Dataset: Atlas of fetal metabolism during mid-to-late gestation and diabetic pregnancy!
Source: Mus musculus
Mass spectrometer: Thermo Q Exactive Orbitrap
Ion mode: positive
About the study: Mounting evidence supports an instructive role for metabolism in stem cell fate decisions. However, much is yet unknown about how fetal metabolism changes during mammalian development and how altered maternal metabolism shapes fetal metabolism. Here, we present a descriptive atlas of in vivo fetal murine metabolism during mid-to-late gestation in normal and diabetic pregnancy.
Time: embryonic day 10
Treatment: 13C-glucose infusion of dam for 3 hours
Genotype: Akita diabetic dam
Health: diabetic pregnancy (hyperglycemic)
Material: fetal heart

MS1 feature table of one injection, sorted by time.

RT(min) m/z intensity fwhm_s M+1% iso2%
0.29 445.665 5.6e3 61 - -
0.40 201.185 5.1e3 58 - -
0.46 212.064 3.4e4 24 - -
0.46 489.128 6.1e3 64 - -
0.51 212.048 9.5e3 24 - -
0.51 234.114 8.9e3 37 - -
0.51 104.083 6.1e3 54 - -
0.51 503.122 5.7e3 34 - -
0.51 204.159 4.8e3 47 - -
0.57 234.918 5.5e3 64 - -
0.63 225.185 5.6e3 27 - -
0.63 332.148 5.2e3 44 - -
0.63 468.149 4.8e3 41 - -
0.69 356.015 5.3e3 64 - -
0.69 421.172 4.8e3 24 - -
0.74 171.120 8.8e3 51 - -
0.74 234.039 7.2e3 30 - -
0.85 212.013 3.8e4 30 - -
0.85 435.664 5.2e3 34 - -
0.85 171.053 5.1e3 17 - -
0.91 212.064 4.0e4 17 - -
0.91 196.017 5.7e3 54 - -
0.91 242.138 5.5e3 20 - -
0.91 312.025 5.1e3 44 - -
0.91 118.100 4.8e3 23 - -
0.97 234.118 7.2e3 37 - -
1.02 212.052 2.3e4 34 - -
1.02 238.155 5.9e3 44 - -
1.02 526.430 4.9e3 54 - -
1.08 359.121 1.5e4 71 - -
1.08 212.341 5.6e3 30 - -
1.08 188.958 5.0e3 41 - -
1.08 215.139 5.0e3 24 - -
1.14 211.848 5.3e3 14 - -
1.19 461.138 2.6e4 71 - -
1.19 220.177 5.1e3 24 - -
1.40 484.788 3.8e5 11 - -
1.40 520.797 3.1e5 11 - -
1.45 343.198 3.9e5 27 - -
1.45 377.746 3.3e5 11 - -
1.45 126.079 2.5e5 11 - -
1.45 420.764 2.3e5 14 - -
1.49 699.405 3.7e5 14 - -
1.49 418.352 3.7e5 11 - -
1.49 540.028 3.3e5 14 - -
1.49 358.331 3.3e5 16 - -
1.49 338.341 3.2e5 14 - -
1.49 851.251 3.0e5 11 - -
1.54 512.415 4.0e5 22 - -
1.54 471.306 3.9e5 16 - -
1.54 424.326 3.9e5 19 - -
1.54 760.581 3.8e5 11 - -
1.54 283.263 3.3e5 19 - -
1.58 339.289 3.9e5 16 - -
1.58 285.242 3.9e5 16 - -
1.58 397.258 3.9e5 19 - -
1.58 482.405 3.7e5 16 - -
1.58 149.095 3.6e5 22 - -
1.58 504.849 3.1e5 14 - -
1.63 258.206 4.0e5 13 - -
1.63 229.180 4.0e5 22 - -
1.63 271.190 3.7e5 19 - -
1.63 293.210 3.5e5 13 - -
1.63 101.050 3.2e5 13 - -
1.63 304.247 3.1e5 11 - -
1.67 272.258 3.8e5 27 - -
1.67 288.180 3.6e5 27 - -
1.67 288.217 3.5e5 22 - -
1.67 288.158 3.3e5 13 - -
1.71 922.485 3.9e5 11 - -
1.71 291.242 3.3e5 13 - -
1.71 234.170 3.2e5 13 - -
1.71 72.072 3.1e5 16 - -
1.71 320.206 3.0e5 11 - -
1.71 242.509 3.0e5 38 - -
1.76 522.355 4.0e5 13 - -
1.76 107.071 3.9e5 19 - -
1.76 189.112 3.6e5 33 - -
1.76 225.148 3.5e5 22 - -
1.76 113.096 3.5e5 11 - -
1.76 211.096 3.4e5 19 - -
1.76 332.279 3.3e5 11 - -
1.76 137.096 3.1e5 25 - -
1.76 191.164 3.1e5 13 - -
1.76 314.196 3.0e5 27 - -
1.76 123.117 2.9e5 16 - -
1.81 264.180 3.7e5 24 - -
1.81 276.180 3.5e5 19 - -
1.81 139.075 3.4e5 19 - -
1.81 332.206 3.3e5 19 - -
1.85 157.086 3.8e5 37 - -
1.85 167.107 3.8e5 39 - -
1.85 248.149 3.5e5 27 - -
1.85 280.229 3.1e5 19 - -
1.85 157.122 2.4e5 19 - -
1.90 122.096 3.6e5 11 - -
1.90 286.164 3.6e5 19 - -
1.90 241.143 3.2e5 17 - -
1.90 179.063 3.1e5 14 - -
1.90 179.106 3.1e5 17 - -
1.94 244.154 4.0e5 22 - -
1.94 230.139 3.7e5 40 - -
1.94 187.096 3.4e5 26 - -
1.94 220.154 3.0e5 14 - -
1.94 200.128 2.6e5 26 - -
1.99 316.175 3.9e5 11 - -
1.99 481.416 3.8e5 11 - -
1.99 176.128 1.8e5 17 - -
2.03 216.175 3.9e5 26 - -
2.03 393.347 3.1e5 11 - -
2.03 395.363 2.5e5 14 - -
2.03 383.326 2.5e5 20 - -
2.03 217.155 2.3e5 30 - -
2.03 311.305 1.6e5 23 - -
2.08 425.156 2.2e5 27 - -
2.08 302.245 1.8e5 20 - -
2.08 128.107 1.7e5 23 - -
2.08 200.114 1.4e5 20 - -
2.13 460.281 3.1e5 15 - -
2.13 191.091 1.8e5 39 - -
2.13 197.093 1.4e5 27 - -
2.13 175.096 1.4e5 42 - -
2.18 146.117 3.6e5 27 - -
2.18 100.076 3.6e5 30 - -
2.18 441.151 3.5e5 23 - -
2.18 144.102 2.3e5 51 - -
2.18 509.278 1.3e5 27 - -
2.23 296.098 2.6e5 39 - -
2.23 216.123 2.0e5 48 - -
2.23 226.128 1.7e5 48 - -
2.23 152.070 1.5e5 51 - -
2.28 298.096 3.4e5 39 - -
2.28 131.070 2.2e5 45 - -
2.28 172.097 1.8e5 73 - -
2.28 161.071 1.7e5 25 - -
2.28 201.130 1.3e5 24 - -
2.28 307.115 1.1e5 33 - -
2.28 174.055 1.1e5 39 - -
2.28 205.107 1.0e5 27 - -
2.33 132.102 1.2e5 37 - -
2.33 423.182 1.2e5 217 - -
2.33 214.107 7.3e4 49 - -
2.38 245.099 3.6e5 43 - -
2.38 192.069 2.5e5 54 - -
2.38 200.152 1.8e5 12 - -
2.38 323.110 1.8e5 48 - -
2.38 224.149 1.1e5 37 - -
2.38 210.080 7.4e4 46 - -
2.38 196.097 6.4e4 24 - -
2.43 159.113 1.3e5 55 - -
2.43 209.138 7.7e4 21 - -
2.48 192.091 1.2e5 15 - -
2.48 170.092 9.7e4 46 - -
2.48 154.050 7.8e4 131 - -
2.48 152.107 6.6e4 31 - -
2.48 214.155 5.7e4 31 - -
2.53 210.133 3.8e5 40 - -
2.53 193.107 1.6e5 46 - -
2.53 120.066 8.0e4 43 - -
2.53 124.097 5.0e4 27 - -
2.58 112.076 9.5e4 40 - -
2.58 332.330 8.6e4 40 - -
2.58 202.189 6.5e4 12 - -
2.58 403.215 5.0e4 21 - -
2.64 197.057 1.2e5 40 - -
2.64 97.040 1.2e5 25 - -
2.64 148.097 9.9e4 37 - -
2.64 210.110 5.8e4 43 - -
2.64 146.027 4.6e4 47 - -
2.64 304.211 3.6e4 22 - -
2.69 175.050 3.7e5 55 - -
2.69 250.093 2.6e5 37 - -
2.69 188.092 1.9e5 67 - -
2.69 166.107 1.3e5 46 - -
2.69 213.065 9.7e4 61 - -
2.69 244.997 8.3e4 49 - -
2.69 178.061 6.8e4 40 - -
2.69 149.081 6.4e4 31 - -
2.69 291.191 5.6e4 34 - -
2.69 202.170 5.4e4 28 - -
2.69 191.045 4.5e4 47 - -
2.69 230.102 4.3e4 16 - -
2.69 225.123 4.3e4 69 - -
2.69 142.061 4.3e4 34 - -
2.69 127.056 4.2e4 37 - -
2.69 204.069 3.5e4 34 - -
2.69 138.066 3.4e4 31 - -
2.69 245.149 3.1e4 78 - -
2.73 262.024 2.9e5 55 - -
2.73 144.982 2.3e5 122 - -
2.73 138.055 1.5e5 62 - -
2.73 270.154 3.6e4 22 - -
2.73 156.065 3.5e4 75 - -
2.78 380.086 1.9e5 67 - -
2.78 304.299 1.7e5 46 28 -
2.78 102.092 5.7e4 91 - -
2.78 160.108 4.9e4 40 - -
2.78 147.076 4.8e4 37 - -
2.78 259.115 3.4e4 34 - -
2.78 470.158 3.2e4 16 - -
2.78 215.045 3.0e4 25 - -
2.84 124.039 3.8e5 63 - -
2.84 196.118 1.1e5 43 - -
2.84 256.300 1.1e5 37 - -
2.84 189.123 8.5e4 68 - -
2.84 274.176 3.8e4 40 - -
2.84 286.024 3.6e4 40 - -
2.84 153.031 2.9e4 35 - -
2.89 118.123 1.7e5 44 - -
2.89 168.065 1.2e5 44 - -
2.89 158.081 9.6e4 137 - -
2.89 252.109 5.9e4 40 - -
2.89 145.097 3.4e4 38 - -
2.89 432.237 3.1e4 129 - -
2.89 205.086 2.3e4 153 - -
2.94 163.050 1.2e5 57 - -
2.94 168.102 1.2e5 50 - -
2.94 240.102 8.2e4 44 - -
2.94 219.134 7.0e4 56 - -
2.94 212.012 4.8e4 28 - -
2.94 150.055 3.8e4 31 - -
2.94 213.076 3.4e4 47 - -
2.94 367.171 3.0e4 28 - -
2.94 290.196 2.3e4 22 - -
2.94 199.108 2.3e4 22 - -
2.99 190.050 1.5e5 99 - -
2.99 176.092 1.2e5 59 - -
2.99 146.980 1.0e5 106 - -
2.99 170.081 6.9e4 62 - -
2.99 221.015 6.8e4 53 - -
2.99 113.035 5.5e4 41 - -
2.99 172.043 5.1e4 54 - -
2.99 269.160 5.1e4 44 - -
2.99 236.045 4.0e4 47 - -
2.99 283.103 3.4e4 44 - -
2.99 113.071 3.3e4 31 - -
2.99 260.160 3.1e4 50 - -
2.99 125.043 2.7e4 38 - -
3.05 233.157 2.7e5 63 - -
3.05 219.018 2.1e5 56 - -
3.05 234.161 1.8e5 60 - -
3.05 101.060 1.6e5 44 - -
3.05 122.024 7.2e4 31 - -
3.05 113.060 5.6e4 72 - -
3.05 203.091 3.5e4 44 - -
3.05 261.131 3.4e4 34 - -
3.05 154.044 2.9e4 63 - -
3.05 154.107 2.6e4 25 - -
3.05 248.113 2.3e4 38 - -
3.05 220.135 2.1e4 25 - -
3.10 202.107 3.1e5 91 12 -
3.10 323.181 1.5e5 66 - -
3.10 116.071 1.2e5 59 - -
3.10 212.084 8.4e4 69 - -
3.10 291.141 3.4e4 38 - -
3.10 229.082 3.2e4 38 - -
3.10 151.061 2.9e4 38 - -
3.10 187.057 2.7e4 41 - -
3.10 422.141 1.9e4 19 - -
3.15 134.081 3.0e5 35 - -
3.15 148.133 1.9e5 38 - -
3.15 243.103 9.3e4 63 - -
3.15 111.056 7.2e4 110 - -
3.15 136.051 5.5e4 35 - -
3.15 462.151 4.2e4 38 - -
3.15 208.118 3.8e4 53 - -
3.20 220.155 9.0e4 19 - -
3.20 212.129 8.9e4 35 - -
3.20 156.029 5.5e4 88 - -
3.20 221.115 5.0e4 60 - -
3.20 236.072 3.8e4 53 - -
3.20 230.102 2.2e4 38 - -
3.20 217.061 1.7e4 23 - -
3.25 228.268 2.0e5 41 14 -
3.25 241.000 4.5e4 50 - -
3.25 238.093 2.9e4 51 - -
3.25 271.094 1.8e4 26 - -
3.31 453.187 1.2e5 69 19 -
3.31 273.120 1.0e5 51 - -
3.31 258.073 9.2e4 66 - -
3.31 234.150 6.0e4 54 - -
3.31 269.101 4.7e4 47 - -
3.31 268.089 2.1e4 23 - -
3.31 227.102 2.0e4 57 - -
3.36 150.112 2.9e5 47 8 -
3.36 271.114 1.8e5 51 - -
3.36 461.210 9.2e4 54 - -
3.36 261.028 8.1e4 69 - -
3.36 235.080 6.4e4 156 - -
3.36 191.049 3.5e4 54 - -
3.36 165.113 3.2e4 226 - -
3.36 270.279 2.7e4 38 - -
3.36 264.082 1.9e4 38 - -
3.41 220.109 9.6e4 47 - -
3.41 220.128 6.7e4 57 - -
3.41 220.073 3.5e4 57 - -
3.41 217.082 2.9e4 54 - -
3.41 193.133 2.5e4 233 - -
3.41 171.076 2.4e4 110 - -
3.41 183.086 2.3e4 35 - -
3.41 268.153 2.1e4 26 - -
3.47 97.040 1.1e5 35 - -
3.47 184.097 9.8e4 76 - -
3.47 220.082 9.1e4 66 - -
3.47 140.071 6.2e4 94 - -
3.47 220.103 2.9e4 41 - -
3.52 479.191 1.8e5 51 - -
3.52 201.095 8.6e4 69 - -
3.52 212.085 8.0e4 119 - -
3.52 272.117 7.3e4 47 - -
3.52 90.056 4.3e4 60 - -
3.52 246.145 3.0e4 72 - -
3.52 99.056 2.5e4 35 - -
3.52 219.080 2.4e4 32 - -
3.52 462.213 2.3e4 38 - -
3.52 324.184 2.3e4 44 - -
3.52 141.113 2.2e4 110 - -
3.52 151.087 1.5e4 22 - -
3.57 114.055 1.3e5 38 - -
3.57 182.102 1.1e5 66 - -
3.57 258.108 1.0e5 45 - -
3.57 196.064 9.3e4 54 - -
3.57 179.091 7.5e4 66 - -
3.57 136.079 7.0e4 34 - -
3.57 220.031 6.5e4 29 - -
3.57 162.066 5.9e4 57 - -
3.57 178.053 4.0e4 54 - -
3.57 186.076 3.9e4 87 - -
3.57 246.114 3.4e4 57 - -
3.57 220.132 3.3e4 60 - -
3.57 135.030 3.2e4 47 - -
3.57 213.052 3.2e4 32 - -
3.57 342.202 2.9e4 47 - -
3.57 164.067 2.2e4 38 - -
3.57 242.113 2.2e4 25 - -
3.57 98.023 2.2e4 35 - -
3.57 328.138 2.1e4 44 - -
3.63 156.040 1.3e5 28 - -
3.63 355.172 1.0e5 22 - -
3.63 303.133 6.8e4 57 - -
3.63 136.067 6.0e4 34 - -
3.63 383.217 5.8e4 293 - -
3.63 180.086 4.7e4 35 - -
3.63 127.016 3.6e4 45 - -
3.63 212.137 3.0e4 63 - -
3.63 303.142 3.0e4 60 - -
3.63 220.162 2.9e4 51 - -
3.63 175.108 2.8e4 79 - -
3.63 296.089 2.6e4 45 - -
3.63 177.112 2.4e4 66 - -
3.63 136.069 2.3e4 22 - -
3.63 274.123 2.2e4 26 - -
3.63 180.077 2.1e4 25 - -
3.63 136.076 1.9e4 38 - -
3.63 268.118 1.8e4 22 - -
3.63 218.045 1.8e4 16 - -
3.68 162.076 3.2e5 50 9 -
3.68 142.086 1.9e5 69 - -
3.68 144.065 1.8e5 57 10 -
3.68 128.071 1.5e5 126 - -
3.68 137.059 1.4e5 34 - -
3.68 347.149 8.3e4 31 - -
3.68 255.144 5.6e4 44 - -
3.68 480.195 4.0e4 54 - -
3.68 194.102 2.9e4 63 - -
3.68 127.050 2.4e4 50 - -
3.68 106.087 1.6e4 29 - -
3.73 167.045 8.5e4 51 - -
3.73 136.056 5.2e4 34 - -
3.73 218.102 5.0e4 66 - -
3.73 248.169 4.5e4 191 - -
3.73 220.205 3.9e4 32 - -
3.73 136.057 3.6e4 25 - -
3.73 136.104 3.0e4 19 - -
3.73 464.205 2.9e4 63 - -
3.73 125.060 2.9e4 56 - -
3.73 205.118 2.8e4 97 - -
3.73 212.053 2.7e4 94 - -
3.73 192.087 2.7e4 57 - -
3.73 353.145 2.6e4 56 - -
3.73 446.071 2.6e4 54 - -
3.73 390.223 2.6e4 69 - -
3.73 259.129 2.4e4 25 - -
3.73 322.102 2.3e4 53 - -
3.73 250.128 2.0e4 38 - -
3.78 139.050 2.0e5 91 - -
3.78 215.139 1.3e5 82 - -
3.78 228.232 1.2e5 53 15 -
3.78 211.117 3.4e4 40 - -
3.78 276.126 3.3e4 75 - -
3.78 136.040 2.5e4 22 - -
3.78 498.164 2.4e4 48 - -
3.78 115.063 2.4e4 22 - -
3.78 154.072 2.3e4 19 - -
3.78 224.185 2.3e4 85 - -
3.78 254.123 2.1e4 37 - -
3.78 134.072 2.1e4 25 - -
3.78 152.057 1.8e4 28 - -
3.84 115.087 7.4e4 19 - -
3.84 185.057 5.1e4 53 - -
